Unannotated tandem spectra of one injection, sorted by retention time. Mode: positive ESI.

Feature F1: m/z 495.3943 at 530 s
98.9845, 100.00
116.9953, 5.57
267.1723, 12.59
268.1726, 3.33
435.3583, 17.18
436.3688, 3.49
457.3431, 4.21

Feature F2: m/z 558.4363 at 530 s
98.9815, 10.01
99.0818, 5.45
108.0863, 8.23
117.0894, 23.69
123.0418, 4.56
123.0912, 10.57
124.0880, 100.00
125.0832, 10.35
126.0662, 4.67
146.1136, 7.56
175.1360, 12.68
186.1251, 7.68
215.1473, 8.45
259.8485, 3.78
273.1807, 3.78
393.1801, 4.00
435.3527, 4.23
445.2690, 4.45
447.2998, 6.79
518.8527, 4.12
539.4492, 4.67
556.3996, 4.34

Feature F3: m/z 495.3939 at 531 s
80.9734, 4.28
98.9843, 100.00
116.9957, 6.05
155.0093, 4.21
267.1736, 14.03
435.3600, 11.46
436.3636, 3.92
457.3475, 4.39

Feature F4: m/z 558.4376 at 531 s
90.9789, 3.61
117.0930, 13.64
124.0383, 4.20
124.0874, 100.00
125.0740, 13.40
126.0669, 18.30
175.1405, 3.73
175.9890, 4.31
186.1249, 17.71
192.9029, 4.90
195.1488, 6.06
201.8058, 4.66
215.1465, 6.99
273.1868, 3.73
354.0600, 3.73
438.3632, 4.43
465.3055, 3.85
487.3257, 6.18
541.3712, 3.85
541.4659, 3.73
556.3716, 3.85
556.4399, 8.51

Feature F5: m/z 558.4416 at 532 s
98.9869, 3.18
111.1180, 3.18
117.0929, 10.71
123.0935, 10.99
124.0872, 100.00
125.0720, 7.52
125.0860, 5.01
126.0658, 9.55
157.1285, 3.57
166.1280, 3.09
195.8051, 3.47
215.1290, 3.47
215.1399, 5.01
259.8432, 3.96
353.0554, 3.47
503.3212, 3.09
541.4586, 5.01
541.4942, 3.09
556.4418, 3.28

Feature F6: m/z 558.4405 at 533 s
108.0870, 3.30
123.0938, 4.43
123.1267, 3.78
124.0869, 100.00
125.0725, 5.64
125.0898, 16.83
126.0676, 11.19
157.1018, 5.64
233.1715, 6.28
435.3524, 4.75
555.3915, 3.70
555.5502, 4.11

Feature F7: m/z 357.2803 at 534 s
79.0539, 9.26
113.0629, 8.03
121.0336, 10.80
133.1000, 15.12
145.1019, 7.71
149.1333, 9.88
150.1406, 10.19
155.1129, 7.71
161.1295, 8.33
173.1003, 11.73
181.1177, 9.88
187.0963, 9.88
189.1268, 8.03
195.1352, 13.89
196.1428, 11.73
203.1763, 9.26
207.1369, 8.64
215.1855, 17.29
275.2026, 12.35
355.2525, 17.90
355.2805, 12.96
357.2820, 100.00

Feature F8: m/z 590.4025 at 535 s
81.0326, 10.58
87.0448, 11.04
116.0838, 8.56
117.0903, 7.43
154.1373, 6.53
163.1521, 7.66
186.1258, 15.09
211.1512, 8.56
240.2347, 6.53
271.0268, 7.89
273.1899, 7.21
310.3068, 15.99
311.3159, 9.46
391.3225, 7.43
400.3415, 9.01
488.8299, 6.76
489.3347, 7.43
546.4680, 7.21
576.3701, 11.49
587.0542, 11.04
588.5300, 7.66
590.3964, 100.00

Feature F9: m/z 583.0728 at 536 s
98.9840, 24.63
117.0923, 73.88
118.0985, 15.25
175.1313, 48.97
179.1424, 13.20
186.1245, 100.00
193.1744, 12.32
215.1408, 15.54
248.1567, 13.49
263.2443, 13.49
273.1841, 16.13
280.2586, 14.07
282.2806, 13.49
283.2881, 12.61
302.2102, 18.47
331.2336, 14.37
467.3083, 19.65
528.4883, 13.49
535.5237, 12.32
535.5720, 12.32
558.0190, 15.54
580.2455, 15.83

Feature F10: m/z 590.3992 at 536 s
81.0332, 12.39
82.0282, 6.64
95.0862, 6.46
98.9849, 5.57
109.1005, 5.39
151.9776, 5.92
158.1196, 8.44
159.0959, 5.39
175.1291, 5.03
186.1216, 9.69
286.8654, 4.85
331.1959, 5.21
360.2586, 4.85
366.2527, 5.92
382.7145, 5.39
502.9007, 6.82
554.3833, 7.72
559.0198, 5.39
563.3897, 5.57
587.5760, 7.00
588.8893, 5.21
590.4030, 100.00

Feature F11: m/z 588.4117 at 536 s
100.0863, 20.30
175.1369, 22.78
177.1680, 14.86
186.1283, 22.78
215.1370, 15.84
215.1522, 18.32
216.1500, 13.37
224.9209, 19.31
233.1796, 34.64
248.1653, 19.80
257.2271, 17.82
267.1820, 18.32
287.9522, 15.84
313.2012, 13.37
325.2170, 14.36
339.2070, 14.86
380.7610, 29.20
409.7634, 13.37
558.0146, 44.07
585.4800, 100.00
586.0490, 93.55
586.4769, 44.07

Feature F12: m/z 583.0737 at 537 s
81.0307, 17.80
98.9839, 26.22
117.0907, 100.00
152.1236, 20.72
175.1346, 41.09
186.1255, 32.03
215.1436, 44.02
228.8177, 21.03
244.1747, 38.50
267.1852, 14.23
267.8397, 11.65
273.1850, 20.72
291.2167, 11.65
312.1439, 11.65
351.7211, 14.23
400.2593, 38.84
500.8797, 11.33
536.5236, 18.44
545.3660, 18.77
558.0218, 18.44
580.2477, 24.91
581.4554, 25.24

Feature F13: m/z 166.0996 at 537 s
83.0620, 5.12
84.0437, 6.79
124.0867, 49.12
125.0884, 4.60
139.0978, 2.19
148.0871, 4.60
150.0675, 2.30
158.1924, 2.82
166.0988, 100.00

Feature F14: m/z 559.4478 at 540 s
98.9824, 10.97
123.0918, 8.46
124.0871, 100.00
125.0837, 7.78
126.0671, 8.23
127.0609, 4.27
189.1559, 3.12
280.2713, 4.35
541.4576, 3.28
557.4431, 3.05

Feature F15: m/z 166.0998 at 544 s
83.0625, 6.15
84.0439, 4.13
124.0869, 90.14
125.0745, 6.63
125.0895, 4.53
148.0864, 10.03
166.0968, 100.00

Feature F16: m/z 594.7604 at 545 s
81.0307, 32.40
87.0459, 24.30
98.1187, 13.40
98.9839, 14.53
117.0914, 100.00
135.0964, 11.18
175.1348, 53.37
186.1272, 68.16
187.1281, 12.01
215.1478, 32.13
233.1742, 43.29
273.1816, 16.20
283.2649, 10.89
291.2152, 17.60
310.3106, 59.77
327.3382, 12.29
331.2380, 12.57
360.7740, 10.89
389.2602, 12.29
430.2896, 10.89
435.3441, 10.33
545.3823, 10.33

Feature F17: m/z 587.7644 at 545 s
98.9822, 29.74
99.0818, 24.63
115.0722, 13.33
117.0904, 100.00
133.1077, 13.84
153.1017, 16.41
154.0576, 13.84
175.1328, 15.38
176.1399, 16.92
218.1093, 17.95
233.1739, 33.84
241.1007, 15.38
327.2650, 14.36
352.2689, 18.46
385.3972, 22.57
391.7391, 18.97
475.1906, 16.41
526.7574, 13.84
558.0078, 19.50
570.1071, 18.46
585.0622, 13.84
586.0555, 55.37

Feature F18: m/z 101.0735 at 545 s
86.8090, 10.38
101.0714, 100.00

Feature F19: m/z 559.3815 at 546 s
98.9823, 3.53
117.0777, 4.28
123.0889, 3.74
124.0873, 100.00
125.0807, 6.41
126.0688, 12.08
151.1493, 3.64
175.1551, 7.06
190.9026, 4.49
215.1733, 3.42
223.1153, 3.21
233.1773, 3.53
237.9008, 3.10
264.2696, 5.13
391.2060, 3.74
515.3212, 3.10
527.9633, 3.21
557.4491, 3.10
559.3856, 17.00

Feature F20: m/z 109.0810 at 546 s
108.0557, 5.84
109.0514, 8.03
109.0755, 100.00

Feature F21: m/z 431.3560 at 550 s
98.9848, 100.00
151.0775, 4.16
167.0687, 10.03
175.0777, 4.03
429.3253, 4.67
429.3816, 4.03
431.3518, 13.05

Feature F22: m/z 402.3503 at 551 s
95.0866, 7.45
136.0520, 7.77
137.0609, 44.34
138.0680, 8.09
163.0799, 7.12
168.0381, 7.12
177.0910, 37.87
178.0967, 6.79
183.1421, 5.50
191.1041, 9.71
192.1197, 6.47
232.1202, 9.71
236.1015, 5.50
254.9169, 6.47
281.2801, 6.47
327.0001, 6.47
400.2846, 14.89
400.3715, 5.83
400.4348, 10.03
402.3501, 100.00

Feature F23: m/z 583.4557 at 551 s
81.0310, 7.37
87.0450, 8.11
98.9843, 19.41
117.0967, 13.27
146.1114, 8.60
148.0513, 11.55
157.1188, 7.62
166.1004, 8.60
175.1336, 9.09
185.1158, 10.32
284.1786, 7.86
290.2849, 9.09
311.3117, 8.36
322.3452, 8.60
325.2933, 7.86
349.2567, 7.62
558.0219, 14.25
580.2701, 10.57
581.3297, 14.25
581.4116, 18.92
581.9203, 17.44
583.4539, 100.00

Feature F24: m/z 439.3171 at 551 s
98.9844, 100.00
100.9881, 13.07
116.9934, 3.09
173.0213, 4.67
267.1815, 3.74
268.1846, 4.01
437.1991, 3.28
439.3201, 4.21

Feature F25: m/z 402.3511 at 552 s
95.0873, 8.12
98.9800, 7.56
124.0596, 8.12
136.0487, 5.04
137.0598, 38.94
138.0671, 22.69
152.1008, 5.88
158.0928, 7.84
163.0744, 8.40
177.0892, 41.19
190.9042, 8.40
191.9516, 8.12
258.3193, 8.40
371.1982, 7.00
400.3056, 7.28
402.3510, 100.00

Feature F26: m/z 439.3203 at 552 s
98.9850, 100.00
99.9886, 6.34
100.9879, 13.37
116.9951, 8.59
133.0814, 4.71
373.3073, 3.31

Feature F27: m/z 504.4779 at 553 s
83.0821, 3.58
95.0863, 3.44
117.0923, 5.50
224.0193, 3.71
232.0280, 3.71
242.2843, 3.85
250.2526, 14.44
251.2581, 5.50
262.2548, 100.00
263.2593, 28.34
280.2637, 26.54
281.2420, 3.85
281.2679, 8.94
309.2639, 3.44
357.1510, 4.40
381.1295, 3.71
455.4312, 3.71
486.3429, 5.09
486.4786, 6.33
501.3406, 5.36
502.3778, 4.26
504.4722, 63.13

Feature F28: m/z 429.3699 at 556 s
135.1158, 13.08
147.0877, 16.04
149.0982, 10.97
165.0904, 55.68
167.0739, 87.78
175.1086, 15.20
177.0901, 27.44
187.1096, 13.08
189.0923, 19.83
191.1496, 14.35
193.0890, 30.40
207.0994, 34.18
231.1762, 16.88
247.1760, 18.15
249.1476, 11.39
285.8165, 11.82
317.2623, 11.39
386.3466, 13.92
388.0808, 11.39
390.3287, 14.35
427.2319, 13.51
427.3069, 100.00

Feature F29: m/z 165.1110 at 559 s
83.0498, 3.20
123.0877, 7.92
124.0883, 100.00
125.0749, 7.92
125.9692, 3.04
148.0881, 4.87
149.0898, 4.11
150.0730, 5.02

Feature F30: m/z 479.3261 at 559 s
85.0996, 4.79
93.0737, 4.38
98.9434, 4.38
98.9842, 100.00
116.9911, 4.24
124.0896, 4.24
124.9361, 3.56
157.0281, 4.24
167.0746, 6.84
173.0126, 3.56
175.0753, 3.56
178.0945, 3.97
235.1376, 4.93
267.1643, 7.11
271.2674, 3.97
290.9530, 4.38
431.3183, 6.02
431.3619, 4.51
435.3437, 8.21
436.3716, 5.47
477.4021, 4.38
479.3238, 52.39

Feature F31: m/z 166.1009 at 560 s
84.0455, 1.82
85.0393, 1.74
124.0637, 1.55
124.0872, 49.83
125.0727, 2.56
125.0871, 3.56
148.0915, 2.67
162.8703, 1.70
166.0973, 100.00

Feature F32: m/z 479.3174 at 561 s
80.9875, 4.63
98.9845, 100.00
100.9883, 9.45
116.9949, 4.83
153.0637, 4.03
191.1250, 4.43
218.1303, 4.43
239.1489, 5.43
267.1831, 15.30
268.1795, 8.25
299.1726, 6.44
311.1317, 16.30
413.2599, 4.63
431.3177, 7.04
431.3474, 8.85
432.3648, 6.64
435.3628, 23.54
436.3849, 8.05
459.2753, 4.83
459.4261, 5.03
461.4680, 4.83
479.3239, 80.91

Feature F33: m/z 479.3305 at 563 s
97.1034, 4.52
98.9851, 100.00
99.1190, 8.60
124.9417, 5.59
147.0825, 4.73
149.0956, 4.30
149.1283, 4.73
207.2090, 4.73
221.1301, 6.24
255.2192, 4.73
267.1725, 18.27
271.0665, 5.38
284.8135, 4.95
311.1468, 4.09
312.0205, 9.89
316.1894, 4.95
431.3409, 16.13
435.3537, 18.07
446.3071, 4.52
459.7452, 4.30
466.4711, 6.02
479.3291, 74.17

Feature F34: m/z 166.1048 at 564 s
76.9847, 4.03
84.0430, 8.56
85.0392, 3.24
124.0874, 100.00
125.0641, 4.42
125.0839, 6.88
126.0729, 4.13
147.0968, 3.83
148.0876, 6.49
149.0767, 4.23

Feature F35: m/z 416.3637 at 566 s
80.9473, 7.66
97.0990, 4.68
121.0629, 4.47
123.0785, 11.70
124.0855, 7.66
130.0831, 5.74
135.0793, 5.32
139.0723, 5.53
151.0760, 63.82
152.0813, 18.51
161.0660, 5.32
163.0752, 6.38
187.1142, 8.72
190.9692, 6.38
191.1064, 14.47
195.2144, 5.32
217.1667, 6.81
221.1547, 8.72
247.1633, 5.11
248.8622, 4.90
377.9717, 6.81
416.3694, 100.00

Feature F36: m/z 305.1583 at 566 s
87.9783, 3.73
91.0543, 10.41
104.0072, 5.89
113.0636, 11.20
138.0908, 4.71
213.2401, 4.32
244.0932, 4.13
303.0995, 14.54
303.1361, 6.09
303.1613, 9.63
303.1971, 4.32
305.1593, 100.00

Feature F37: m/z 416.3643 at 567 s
107.9715, 10.73
119.0845, 15.30
122.0689, 5.71
131.0872, 8.45
144.9304, 7.08
150.0675, 10.05
150.1154, 6.39
151.0778, 96.83
152.0791, 12.56
153.0797, 4.79
164.0838, 5.48
177.0894, 10.05
191.1049, 12.78
205.1339, 5.71
207.1247, 7.53
266.9489, 7.31
296.2541, 8.67
302.0580, 8.67
414.0703, 6.16
414.3064, 7.08
414.3871, 5.71
416.3648, 100.00

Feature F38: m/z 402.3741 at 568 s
84.0875, 3.46
121.0958, 2.88
123.0387, 3.92
147.1135, 6.00
149.1349, 2.54
151.0764, 2.65
161.1364, 3.81
175.1468, 3.00
188.1390, 3.00
193.1955, 2.77
201.1577, 2.77
217.1964, 2.54
231.2197, 2.65
245.0547, 3.58
257.2401, 4.96
260.2463, 3.00
306.1254, 2.54
332.8000, 2.77
341.3627, 4.27
369.3592, 4.61
400.3138, 9.23
402.3758, 100.00

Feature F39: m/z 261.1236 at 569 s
174.1014, 100.00
218.0839, 77.45
229.1369, 100.00
259.1273, 80.65

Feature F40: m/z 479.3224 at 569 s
82.9468, 2.60
98.9845, 43.95
116.9970, 3.90
124.9381, 4.87
170.0982, 2.71
205.1192, 3.46
254.9468, 2.71
256.2088, 4.22
256.2597, 2.92
257.2914, 2.60
267.1743, 9.31
268.1748, 5.09
310.0524, 2.81
311.1361, 8.23
360.2290, 3.68
421.3666, 4.33
431.3783, 4.33
435.3539, 7.79
436.3697, 2.60
465.2293, 3.03
477.3191, 3.90
479.3226, 100.00

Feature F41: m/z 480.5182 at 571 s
83.0820, 4.02
98.9822, 5.76
124.9388, 9.79
133.0830, 3.22
165.1300, 2.28
191.1107, 2.41
228.2308, 4.96
256.2632, 2.95
267.1835, 4.02
284.8163, 3.75
310.3162, 4.83
311.1348, 11.79
311.1743, 2.95
326.3349, 2.55
355.3462, 2.68
419.8126, 2.81
423.2428, 2.28
431.3473, 4.42
465.3713, 3.22
480.5134, 100.00

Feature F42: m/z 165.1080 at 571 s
83.0583, 6.52
84.0411, 8.26
120.0802, 3.66
123.0542, 3.34
123.0811, 3.81
123.0992, 5.40
124.0478, 5.09
124.0876, 100.00
125.0959, 6.04
138.1304, 3.66
148.0889, 6.84
149.0882, 3.81

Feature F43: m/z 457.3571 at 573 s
120.9672, 29.51
131.0952, 60.65
177.1133, 59.02
223.1161, 32.79
289.1630, 45.91
322.3065, 27.87
373.2379, 34.42
378.0038, 50.81
382.4309, 36.07
449.2372, 45.91
455.3027, 100.00
455.3326, 85.26
455.3698, 29.51

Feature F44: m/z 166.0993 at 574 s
84.0458, 3.51
122.0870, 2.76
124.0867, 71.39
125.0845, 4.72
148.0858, 4.20
166.0984, 100.00

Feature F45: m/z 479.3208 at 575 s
98.9834, 30.27
124.9360, 4.79
153.0920, 2.29
184.8880, 1.96
188.0780, 2.29
204.9948, 2.40
211.1511, 1.74
283.1776, 2.29
310.9700, 1.85
311.1276, 12.96
381.3423, 3.92
395.2263, 1.85
435.3497, 6.54
459.3132, 2.72
460.4678, 2.51
461.2729, 2.29
461.3962, 2.07
476.3038, 5.34
476.5115, 1.74
477.3060, 3.05
479.3202, 100.00

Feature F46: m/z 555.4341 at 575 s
85.0977, 6.99
97.0996, 11.37
124.0845, 27.42
175.1309, 8.75
190.9036, 7.29
206.1375, 9.04
256.2291, 6.99
282.2755, 19.24
312.2598, 15.45
325.8765, 10.50
356.0478, 7.29
389.1972, 10.78
389.9468, 7.29
437.1933, 9.62
460.8421, 7.58
467.3305, 8.16
538.5175, 16.61
541.4960, 7.58
552.3991, 9.62
553.2845, 7.58
553.3452, 9.33
555.4349, 100.00

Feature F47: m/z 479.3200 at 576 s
87.0440, 3.12
98.9841, 36.16
109.0010, 2.52
117.0040, 3.52
124.9385, 2.62
159.1183, 2.82
187.1473, 4.53
210.0952, 3.12
211.0429, 2.72
268.1746, 2.11
311.1395, 13.49
313.0390, 2.01
317.0815, 3.12
330.0266, 2.92
383.1999, 2.42
407.1438, 2.92
421.2230, 3.42
433.7074, 2.11
435.3191, 3.12
436.3679, 4.03
477.2484, 2.52
479.3253, 100.00

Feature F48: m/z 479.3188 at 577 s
98.9842, 38.79
99.0804, 2.52
124.1161, 2.43
124.9357, 7.29
130.0626, 2.17
176.9810, 2.52
267.1782, 3.82
268.1744, 1.74
270.3206, 2.78
282.8359, 2.00
307.1663, 2.52
311.1367, 7.03
312.1235, 1.74
345.2374, 1.74
362.8685, 2.08
379.3077, 2.17
398.0421, 2.17
419.2422, 1.82
432.3607, 1.82
435.3653, 3.21
436.3645, 4.86
479.3225, 100.00

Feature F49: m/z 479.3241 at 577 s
98.9846, 40.53
101.0652, 2.68
107.9657, 3.00
116.9904, 1.57
124.9382, 7.44
165.1210, 1.76
184.8846, 1.44
190.8995, 1.70
209.1164, 1.76
267.1710, 3.07
306.1131, 1.63
311.1417, 7.31
373.0478, 1.44
376.3148, 1.44
392.3212, 2.09
405.4152, 1.50
420.2357, 1.83
432.3576, 2.68
435.3617, 4.05
436.3535, 1.76
437.3692, 1.96
479.3244, 100.00

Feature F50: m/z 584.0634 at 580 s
99.0804, 28.42
233.0276, 16.29
255.2258, 17.80
283.2632, 30.32
353.2475, 12.50
435.3514, 12.50
467.2879, 12.13
479.3285, 19.70
564.0260, 14.40
567.4551, 11.37
570.7079, 13.26
571.9326, 15.54
573.7502, 14.02
574.4407, 14.02
578.0867, 11.75
580.5150, 17.44
580.7290, 15.54
581.2680, 23.12
581.3083, 14.40
582.3567, 26.52
582.4718, 26.14
584.0657, 100.00

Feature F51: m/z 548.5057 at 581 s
101.0655, 6.09
168.0374, 6.56
211.0471, 6.79
217.0401, 5.62
254.9906, 9.37
262.2528, 40.75
263.2593, 13.82
311.1405, 7.73
320.9895, 7.73
332.3102, 9.13
381.1898, 6.56
479.3340, 100.00
480.3285, 15.69
481.3376, 12.18
505.7807, 6.09
512.4878, 10.54
530.4954, 45.43
531.4983, 11.00
536.6400, 6.09
545.3938, 10.54
545.8732, 7.26
546.3763, 24.58

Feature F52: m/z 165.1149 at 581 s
83.0607, 4.46
85.0412, 4.46
92.9815, 4.06
117.0560, 6.09
123.0771, 4.67
123.0969, 3.85
124.0874, 100.00
125.0582, 4.87
125.0774, 18.25
138.0848, 7.71
148.0891, 6.49
149.0755, 8.92
165.1136, 96.97

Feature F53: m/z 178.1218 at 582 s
91.0566, 10.55
96.0809, 5.73
119.0489, 9.17
123.0812, 6.42
138.0667, 9.63
161.0394, 8.48
178.1242, 100.00

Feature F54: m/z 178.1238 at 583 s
91.0538, 18.01
119.0490, 14.00
120.0508, 7.00
136.0939, 5.00
137.0721, 5.25
178.1253, 100.00

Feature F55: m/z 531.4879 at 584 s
94.0654, 4.27
101.0695, 7.36
158.9679, 4.71
247.2472, 2.65
262.2490, 2.94
284.8167, 5.15
293.0161, 3.24
301.1001, 2.94
360.9834, 2.80
399.0757, 4.12
432.3682, 3.09
482.4375, 2.94
483.7812, 3.53
510.2519, 3.83
513.2808, 5.01
514.4834, 3.39
525.4003, 4.12
528.4391, 3.24
528.5070, 2.94
529.3848, 14.14
529.4564, 3.09
531.4890, 100.00

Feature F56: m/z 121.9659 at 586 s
121.0845, 49.63
121.9661, 40.75
122.0108, 22.96
122.0589, 22.22
122.0741, 18.52
122.0954, 100.00

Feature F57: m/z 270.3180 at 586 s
83.0623, 5.35
131.0453, 5.14
132.9851, 6.85
135.0979, 4.71
187.0960, 4.50
189.1189, 4.07
203.0686, 4.07
213.1165, 4.93
230.1436, 13.92
268.2605, 4.07
270.3143, 100.00

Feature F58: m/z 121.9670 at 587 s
121.0519, 34.28
121.9680, 81.45
122.0705, 100.00
122.0959, 68.55

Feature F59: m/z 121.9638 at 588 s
121.9665, 100.00
122.0562, 29.30
122.0738, 73.73
122.0993, 25.24

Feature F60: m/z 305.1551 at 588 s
80.0521, 5.88
91.0575, 3.70
108.9874, 4.71
113.0240, 5.55
113.0616, 6.89
149.0579, 5.04
167.0060, 4.03
170.0317, 4.03
190.0199, 8.23
212.2410, 8.07
231.1092, 3.19
234.1023, 2.69
258.0553, 2.86
266.1057, 4.20
281.7062, 3.53
303.1420, 33.79
305.1577, 100.00

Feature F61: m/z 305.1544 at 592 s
90.9811, 3.01
91.0579, 3.16
92.0564, 2.73
105.0107, 4.59
119.0019, 2.73
155.9663, 3.59
190.0243, 6.74
196.0270, 2.58
212.2430, 5.02
238.0580, 2.87
257.9995, 2.87
269.8687, 3.73
279.1518, 4.30
283.0345, 2.73
303.1021, 3.16
303.1436, 15.21
303.1751, 7.17
305.1574, 100.00

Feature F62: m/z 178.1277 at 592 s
91.0621, 31.82
95.0615, 18.18
119.0475, 100.00
132.9842, 18.18
135.0952, 18.18
136.0990, 26.36
138.1013, 23.64

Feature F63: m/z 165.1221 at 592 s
82.0689, 7.61
84.0551, 8.40
110.0621, 5.25
124.0872, 100.00
125.0719, 6.30
148.0710, 8.66
148.0884, 33.33
149.0872, 7.35

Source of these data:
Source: Homo sapiens
Acquired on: maXis impact HD
Run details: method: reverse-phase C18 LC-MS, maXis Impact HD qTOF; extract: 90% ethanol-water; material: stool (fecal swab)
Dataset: American Gut Phase 1 - Metabolomics
